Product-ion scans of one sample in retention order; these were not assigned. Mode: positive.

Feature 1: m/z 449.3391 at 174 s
(59.063,39.0)
(449.343,100.0)

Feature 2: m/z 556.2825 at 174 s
(73.049,5.0)
(207.031,13.1)
(208.031,8.6)
(209.031,7.8)
(223.064,18.4)
(224.064,8.0)
(225.064,16.7)
(267.000,19.3)
(268.001,14.6)
(268.999,19.5)
(281.052,16.3)
(282.054,6.9)
(283.048,17.3)
(355.071,38.8)
(356.073,25.9)
(357.068,80.1)
(371.102,35.3)
(372.100,27.0)
(373.100,100.0)
(431.082,5.3)
(539.156,10.9)
(539.260,13.2)

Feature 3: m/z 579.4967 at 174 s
(59.062,64.7)
(119.086,12.3)
(120.088,18.5)
(139.114,13.3)
(401.340,18.1)
(525.472,41.4)
(534.282,82.7)
(534.317,10.4)
(543.472,31.5)
(561.477,100.0)
(561.505,10.7)

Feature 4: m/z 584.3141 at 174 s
(144.057,2.8)
(159.080,22.4)
(221.165,4.6)
(223.068,2.3)
(355.066,8.7)
(371.092,13.4)
(372.086,11.9)
(373.101,22.4)
(373.114,9.0)
(539.257,100.0)
(584.314,67.8)

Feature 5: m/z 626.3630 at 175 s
(88.110,12.2)
(128.951,7.6)
(447.096,14.1)
(481.011,3.6)
(626.356,100.0)
(626.372,18.1)

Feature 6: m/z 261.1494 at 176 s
(98.977,100.0)
(99.974,16.3)
(140.000,6.4)
(140.958,12.9)
(141.042,45.2)
(158.998,58.3)
(160.004,27.5)
(200.020,7.7)
(201.061,61.6)

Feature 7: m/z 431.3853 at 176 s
(81.070,7.7)
(228.200,58.0)
(244.188,100.0)
(244.251,40.0)
(343.002,47.4)

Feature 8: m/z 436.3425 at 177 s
(71.089,4.2)
(119.085,1.4)
(121.027,8.3)
(149.022,66.4)
(167.032,7.3)
(279.161,28.3)
(391.279,40.6)
(391.299,7.4)
(419.366,10.3)
(436.347,100.0)

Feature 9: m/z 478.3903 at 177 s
(88.114,100.0)
(478.395,89.8)

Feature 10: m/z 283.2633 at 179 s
(95.089,30.1)
(96.959,10.1)
(102.970,100.0)
(107.092,5.3)
(114.961,82.0)
(140.073,30.5)
(157.098,12.9)
(162.996,13.1)
(171.027,40.4)
(199.163,29.1)
(227.083,11.6)
(247.248,32.4)
(265.255,58.7)

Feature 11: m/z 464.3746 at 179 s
(74.097,5.4)
(74.102,24.4)
(207.033,63.5)
(223.056,18.8)
(343.996,11.7)
(431.083,91.6)
(447.124,100.0)

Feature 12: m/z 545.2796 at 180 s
(228.998,26.9)
(379.105,39.9)
(435.143,5.3)
(435.179,100.0)

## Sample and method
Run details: method: positive ion mode; run type: pooled QC
Dataset: Metabolomics Workbench ST000675 - GNPS - Effects of rosiglitazone treatment on lipid composition
